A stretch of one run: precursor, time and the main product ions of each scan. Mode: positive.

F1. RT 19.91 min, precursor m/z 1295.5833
0-8%: 391.1645 637.3035 659.7893 661.2923 662.2946 978.4383 978.9404. 8-33%: 977.4352 977.9359 1295.5836. 33-100%: 659.2867 660.2899.

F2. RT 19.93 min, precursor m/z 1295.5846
0-8%: 661.2934 677.2961 977.4348 977.9362 978.4415. 8-33%: 1295.5830. 33-100%: 659.2869 660.2899.

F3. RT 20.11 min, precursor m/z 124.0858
0-8%: 82.0647 83.0606 106.0647. 33-100%: 122.0965 124.0871.

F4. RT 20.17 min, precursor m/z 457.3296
8-33%: 455.3710. 33-100%: 457.3292.

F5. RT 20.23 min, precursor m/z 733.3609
0-8%: 409.1754 677.2949. 33-100%: 733.3599.

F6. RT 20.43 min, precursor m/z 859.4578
0-8%: 91.0545 489.2458. 8-33%: 793.4765. 33-100%: 791.4705 792.4731.

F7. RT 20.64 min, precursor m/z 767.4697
0-8%: 90.9770 91.0542 93.0695 226.9516 362.9249 489.2458 519.2944. 33-100%: 767.4697.

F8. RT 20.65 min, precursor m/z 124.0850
0-8%: 83.0604 106.0654 107.0734. 33-100%: 122.0966 124.0872.

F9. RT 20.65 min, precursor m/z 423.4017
0-8%: 58.9946 81.0700 95.0856 101.0422 137.1336 283.2451 355.3204. 8-33%: 354.3267 423.4005. 33-100%: 353.3236.

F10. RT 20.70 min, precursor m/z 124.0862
0-8%: 77.0386 83.0604 106.0650. 33-100%: 122.0966 124.0870.

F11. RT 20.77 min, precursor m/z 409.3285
0-8%: 407.3483. 33-100%: 409.3285.

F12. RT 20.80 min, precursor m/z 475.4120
0-8%: 418.3723 473.3458. 8-33%: 417.3697 473.3953. 33-100%: 475.4115.

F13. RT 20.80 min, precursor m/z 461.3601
0-8%: 421.2711. 8-33%: 407.2183 459.3807. 33-100%: 461.3599.

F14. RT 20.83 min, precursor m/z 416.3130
0-8%: 110.0962. 8-33%: 138.0920. 33-100%: 416.3136.

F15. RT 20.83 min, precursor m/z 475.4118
0-8%: 418.3723. 8-33%: 417.3705 473.3463 473.3957. 33-100%: 475.4116.

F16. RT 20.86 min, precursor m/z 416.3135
0-8%: 110.0965. 8-33%: 138.0915. 33-100%: 416.3137.

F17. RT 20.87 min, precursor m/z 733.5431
0-8%: 226.9505 394.2997. 8-33%: 393.2973. 33-100%: 733.5430.

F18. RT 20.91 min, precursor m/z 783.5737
0-8%: 301.1415 393.3343 394.3384 395.3033 415.2725. 8-33%: 394.3007 414.2704. 33-100%: 393.2978 413.2663.

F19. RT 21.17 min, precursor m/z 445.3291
8-33%: 443.3348. 33-100%: 445.3287.

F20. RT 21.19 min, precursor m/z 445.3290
8-33%: 443.3345. 33-100%: 445.3292.

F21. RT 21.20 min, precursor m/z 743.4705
0-8%: 195.0023 226.9522 265.9621 489.2451. 33-100%: 743.4698.

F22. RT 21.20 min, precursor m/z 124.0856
0-8%: 83.0602 106.0656. 33-100%: 122.0965 124.0871.

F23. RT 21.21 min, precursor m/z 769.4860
0-8%: 90.9766 93.0697 294.9394 362.9263 430.9139 491.2611. 8-33%: 226.9522. 33-100%: 769.4856.

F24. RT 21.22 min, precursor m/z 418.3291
8-33%: 140.1068. 33-100%: 418.3289.

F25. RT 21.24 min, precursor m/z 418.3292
0-8%: 69.0701 141.1110. 8-33%: 140.1071. 33-100%: 418.3292.

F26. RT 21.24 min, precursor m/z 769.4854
0-8%: 90.9766 294.9387 362.9268 430.9138 491.2602. 8-33%: 226.9516. 33-100%: 769.4860.

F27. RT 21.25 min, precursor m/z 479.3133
0-8%: 417.2749 434.3049. 8-33%: 381.2042 392.2290 433.3030. 33-100%: 391.2241 432.2995.

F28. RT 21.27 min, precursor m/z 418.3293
0-8%: 69.0698 141.1104. 8-33%: 140.1069. 33-100%: 418.3289.

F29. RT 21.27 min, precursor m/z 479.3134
0-8%: 417.2767 434.3066 477.4290. 8-33%: 381.2031 392.2286 433.3028. 33-100%: 391.2239 432.2999.

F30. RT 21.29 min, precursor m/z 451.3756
0-8%: 449.3570. 8-33%: 341.1357. 33-100%: 451.3755.

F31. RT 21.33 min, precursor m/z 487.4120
0-8%: 485.3586. 8-33%: 485.3958. 33-100%: 487.4115.

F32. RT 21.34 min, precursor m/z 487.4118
8-33%: 485.3955. 33-100%: 487.4122.

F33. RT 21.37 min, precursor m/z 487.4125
0-8%: 485.3591. 8-33%: 485.3959. 33-100%: 487.4115.

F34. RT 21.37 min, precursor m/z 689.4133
0-8%: 413.1209. 8-33%: 380.0935 412.1200 689.4124. 33-100%: 379.0901 411.1161.

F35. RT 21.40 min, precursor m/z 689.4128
0-8%: 413.1208. 8-33%: 380.0932 412.1200 689.4133. 33-100%: 379.0909 411.1164.

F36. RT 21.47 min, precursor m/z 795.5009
0-8%: 85.0283 491.2595 493.2752 793.4828. 33-100%: 795.4995.

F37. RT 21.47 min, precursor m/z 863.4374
0-8%: 83.0491 147.1169 182.0297 796.5020 797.5040 847.4072. 8-33%: 181.0259 795.5005. 33-100%: 863.4370.

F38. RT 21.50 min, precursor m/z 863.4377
0-8%: 83.0492. 8-33%: 181.0264 797.5079. 33-100%: 795.5016 796.5048 863.4374.

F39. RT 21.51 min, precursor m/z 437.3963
0-8%: 435.3803. 33-100%: 437.3966.

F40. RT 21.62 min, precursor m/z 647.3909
33-100%: 647.3906.

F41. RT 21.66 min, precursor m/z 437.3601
0-8%: 435.3795. 33-100%: 437.3593.

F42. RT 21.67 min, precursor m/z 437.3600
0-8%: 435.3810. 33-100%: 437.3603.

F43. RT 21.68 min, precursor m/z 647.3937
33-100%: 647.3954.

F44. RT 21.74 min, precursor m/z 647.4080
0-8%: 101.0705. 33-100%: 647.4031.

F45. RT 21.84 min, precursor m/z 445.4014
8-33%: 443.3853. 33-100%: 443.3329 445.4008.

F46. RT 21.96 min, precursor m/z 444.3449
0-8%: 110.0965 168.1385. 8-33%: 138.0913. 33-100%: 444.3442.

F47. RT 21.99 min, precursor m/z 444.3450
0-8%: 110.0970 168.1393. 8-33%: 138.0919. 33-100%: 444.3443.

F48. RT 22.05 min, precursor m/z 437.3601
8-33%: 181.1203. 33-100%: 437.3599.

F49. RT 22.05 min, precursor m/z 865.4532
0-8%: 181.0257 451.3722. 33-100%: 865.4532.

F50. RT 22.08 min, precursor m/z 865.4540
0-8%: 181.0252. 33-100%: 865.4533.

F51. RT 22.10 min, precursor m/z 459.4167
8-33%: 457.3495 457.4012. 33-100%: 459.4169.

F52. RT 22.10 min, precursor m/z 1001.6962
0-8%: 454.3740. 8-33%: 452.3787 453.3724 573.3085. 33-100%: 451.3755.

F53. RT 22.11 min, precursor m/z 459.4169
0-8%: 457.3506. 8-33%: 457.4022. 33-100%: 459.4174.

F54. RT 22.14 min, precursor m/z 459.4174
0-8%: 160.0486 457.3501. 8-33%: 457.4010. 33-100%: 459.4171.

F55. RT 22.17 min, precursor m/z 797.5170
0-8%: 85.0290 97.0284 495.2932 496.2962 543.2922. 33-100%: 797.5172.

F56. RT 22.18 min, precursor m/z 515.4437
0-8%: 193.1202. 8-33%: 513.4260. 33-100%: 515.4429.

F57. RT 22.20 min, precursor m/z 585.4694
0-8%: 583.4675. 33-100%: 585.4713.

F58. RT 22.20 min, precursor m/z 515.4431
0-8%: 193.1210 237.1090. 8-33%: 513.4265. 33-100%: 515.4429.

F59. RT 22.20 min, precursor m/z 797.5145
0-8%: 495.2923 795.5432. 33-100%: 797.5164.

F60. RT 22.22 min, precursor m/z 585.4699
0-8%: 583.4702. 33-100%: 585.4705.

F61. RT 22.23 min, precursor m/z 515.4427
0-8%: 193.1197. 8-33%: 513.4269. 33-100%: 515.4429.

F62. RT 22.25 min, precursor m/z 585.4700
0-8%: 583.4731. 33-100%: 585.4707.

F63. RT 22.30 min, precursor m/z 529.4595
0-8%: 293.1255. 8-33%: 527.4433. 33-100%: 529.4589.

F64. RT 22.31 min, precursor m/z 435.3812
0-8%: 433.3655. 33-100%: 435.3808.

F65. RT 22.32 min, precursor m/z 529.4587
0-8%: 275.1167 293.1271 311.1360 527.4446. 33-100%: 529.4596.

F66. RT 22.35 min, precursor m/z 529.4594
0-8%: 275.1160 294.1296 311.1362. 8-33%: 293.1261 527.4432. 33-100%: 529.4587.

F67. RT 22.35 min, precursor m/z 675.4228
0-8%: 226.9517 265.9624. 33-100%: 675.4227.

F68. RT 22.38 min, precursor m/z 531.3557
0-8%: 311.1360 529.3768 529.4211. 8-33%: 275.1158 294.1288. 33-100%: 293.1269 529.4589 531.3557.

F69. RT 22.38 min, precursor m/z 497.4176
0-8%: 495.4389. 8-33%: 90.9767 158.9643 226.9520. 33-100%: 497.4173.

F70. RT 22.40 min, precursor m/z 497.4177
0-8%: 90.9766 158.9638 495.4386. 8-33%: 226.9518. 33-100%: 497.4175.

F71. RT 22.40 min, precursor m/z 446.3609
0-8%: 387.3575 444.3360. 8-33%: 140.1073. 33-100%: 446.3603.

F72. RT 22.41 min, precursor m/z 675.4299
0-8%: 226.9512 265.9627. 33-100%: 675.4330.

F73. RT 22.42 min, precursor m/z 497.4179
0-8%: 90.9766 158.9643 495.4396. 8-33%: 226.9520. 33-100%: 497.4175.

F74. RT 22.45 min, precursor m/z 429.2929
8-33%: 90.9763 165.0912 324.2459 394.3191 429.2921. 33-100%: 158.9642 226.9516 393.3163.

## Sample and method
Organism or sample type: Pseudo-nitzschia multistriata
MS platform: Bruker Daltonics maXis series
Study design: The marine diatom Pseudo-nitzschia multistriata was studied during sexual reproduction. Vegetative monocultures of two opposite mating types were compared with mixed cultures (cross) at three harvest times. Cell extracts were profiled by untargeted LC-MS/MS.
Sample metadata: material: cell pellet endo-metabolites; medium: artificial sea water
Study: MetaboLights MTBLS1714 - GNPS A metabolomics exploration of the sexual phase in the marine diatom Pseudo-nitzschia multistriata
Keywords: GNPS Metabolomics MetaboLights
Repository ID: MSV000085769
